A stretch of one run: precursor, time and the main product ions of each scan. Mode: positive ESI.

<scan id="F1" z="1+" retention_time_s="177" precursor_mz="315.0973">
<data>
  <pt m_z="217.0610" ab="100"/>
  <pt m_z="315.0971" ab="20"/>
  <pt m_z="177.0548" ab="20"/>
  <pt m_z="218.0643" ab="11"/>
  <pt m_z="121.0648" ab="6"/>
  <pt m_z="145.0285" ab="5"/>
  <pt m_z="178.0581" ab="4"/>
</data>
</scan>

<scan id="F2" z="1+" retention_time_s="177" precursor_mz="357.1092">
<data>
  <pt m_z="166.0500" ab="100"/>
  <pt m_z="146.0601" ab="16"/>
  <pt m_z="167.0533" ab="10"/>
  <pt m_z="163.0390" ab="5"/>
  <pt m_z="90.9776" ab="5"/>
  <pt m_z="177.0546" ab="4"/>
  <pt m_z="220.9380" ab="3"/>
</data>
</scan>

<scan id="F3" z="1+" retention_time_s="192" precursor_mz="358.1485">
<data>
  <pt m_z="311.1456" ab="100"/>
  <pt m_z="255.0834" ab="40"/>
  <pt m_z="312.1488" ab="22"/>
  <pt m_z="358.1474" ab="18"/>
  <pt m_z="206.9326" ab="17"/>
  <pt m_z="211.0610" ab="15"/>
  <pt m_z="224.9429" ab="11"/>
  <pt m_z="155.0334" ab="10"/>
  <pt m_z="311.1132" ab="8"/>
  <pt m_z="184.1358" ab="6"/>
  <pt m_z="313.1278" ab="5"/>
  <pt m_z="115.0405" ab="3"/>
</data>
</scan>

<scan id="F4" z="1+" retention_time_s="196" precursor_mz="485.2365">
<data>
  <pt m_z="485.2345" ab="100"/>
  <pt m_z="90.9775" ab="9"/>
  <pt m_z="350.8953" ab="7"/>
  <pt m_z="455.2238" ab="6"/>
  <pt m_z="288.9247" ab="4"/>
  <pt m_z="129.8729" ab="4"/>
  <pt m_z="99.9862" ab="4"/>
  <pt m_z="126.0899" ab="4"/>
</data>
</scan>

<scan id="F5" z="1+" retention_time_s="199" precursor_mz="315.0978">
<data>
  <pt m_z="217.0610" ab="100"/>
  <pt m_z="315.0968" ab="23"/>
  <pt m_z="218.0646" ab="13"/>
  <pt m_z="232.9285" ab="13"/>
  <pt m_z="250.9424" ab="6"/>
</data>
</scan>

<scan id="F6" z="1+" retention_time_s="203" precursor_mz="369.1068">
<data>
  <pt m_z="337.0792" ab="100"/>
  <pt m_z="124.0870" ab="34"/>
  <pt m_z="369.1058" ab="32"/>
  <pt m_z="338.0827" ab="22"/>
  <pt m_z="239.0431" ab="14"/>
  <pt m_z="337.0418" ab="5"/>
  <pt m_z="272.0941" ab="5"/>
  <pt m_z="188.0330" ab="3"/>
  <pt m_z="202.0890" ab="3"/>
</data>
</scan>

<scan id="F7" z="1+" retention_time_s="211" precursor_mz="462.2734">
<data>
  <pt m_z="152.0567" ab="100"/>
  <pt m_z="462.2716" ab="19"/>
  <pt m_z="444.2604" ab="19"/>
  <pt m_z="445.2643" ab="7"/>
  <pt m_z="153.0622" ab="6"/>
  <pt m_z="137.0613" ab="4"/>
  <pt m_z="133.0668" ab="4"/>
</data>
</scan>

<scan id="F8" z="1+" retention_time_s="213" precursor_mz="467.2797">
<data>
  <pt m_z="467.2754" ab="100"/>
  <pt m_z="449.2647" ab="36"/>
  <pt m_z="450.2698" ab="16"/>
  <pt m_z="140.0689" ab="7"/>
  <pt m_z="324.1373" ab="3"/>
  <pt m_z="455.8798" ab="2"/>
  <pt m_z="331.2692" ab="2"/>
</data>
</scan>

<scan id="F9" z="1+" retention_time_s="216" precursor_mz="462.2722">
<data>
  <pt m_z="152.0568" ab="100"/>
  <pt m_z="462.2703" ab="28"/>
  <pt m_z="444.2585" ab="24"/>
  <pt m_z="445.2777" ab="9"/>
  <pt m_z="153.0617" ab="4"/>
  <pt m_z="133.0662" ab="4"/>
  <pt m_z="351.2574" ab="4"/>
  <pt m_z="316.2285" ab="3"/>
  <pt m_z="81.0706" ab="3"/>
</data>
</scan>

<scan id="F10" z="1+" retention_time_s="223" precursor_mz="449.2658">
<data>
  <pt m_z="449.2635" ab="100"/>
  <pt m_z="431.2602" ab="19"/>
  <pt m_z="80.9483" ab="7"/>
  <pt m_z="433.2151" ab="6"/>
  <pt m_z="155.0716" ab="6"/>
  <pt m_z="328.7047" ab="4"/>
  <pt m_z="315.1969" ab="4"/>
  <pt m_z="123.1188" ab="4"/>
  <pt m_z="82.9538" ab="3"/>
  <pt m_z="75.9694" ab="3"/>
</data>
</scan>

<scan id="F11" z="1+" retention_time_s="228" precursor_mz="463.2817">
<data>
  <pt m_z="463.2806" ab="100"/>
  <pt m_z="152.0567" ab="57"/>
  <pt m_z="138.0565" ab="16"/>
  <pt m_z="446.2836" ab="15"/>
  <pt m_z="425.6942" ab="3"/>
  <pt m_z="151.1121" ab="3"/>
  <pt m_z="223.9620" ab="3"/>
  <pt m_z="133.0671" ab="3"/>
  <pt m_z="109.0202" ab="3"/>
</data>
</scan>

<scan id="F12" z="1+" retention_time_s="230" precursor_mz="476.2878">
<data>
  <pt m_z="152.0567" ab="100"/>
  <pt m_z="476.2867" ab="24"/>
  <pt m_z="119.0871" ab="10"/>
  <pt m_z="173.1174" ab="10"/>
  <pt m_z="135.0823" ab="6"/>
  <pt m_z="109.1026" ab="6"/>
  <pt m_z="107.0867" ab="5"/>
  <pt m_z="95.0863" ab="4"/>
</data>
</scan>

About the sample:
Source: Zea mays
Instrument: Q-Exactive
Preparation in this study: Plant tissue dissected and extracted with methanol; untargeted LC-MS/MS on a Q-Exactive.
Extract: methanol
Material: corn plant tissue
Treatment: untreated control
Title: Corn-Bacillus Interaction V
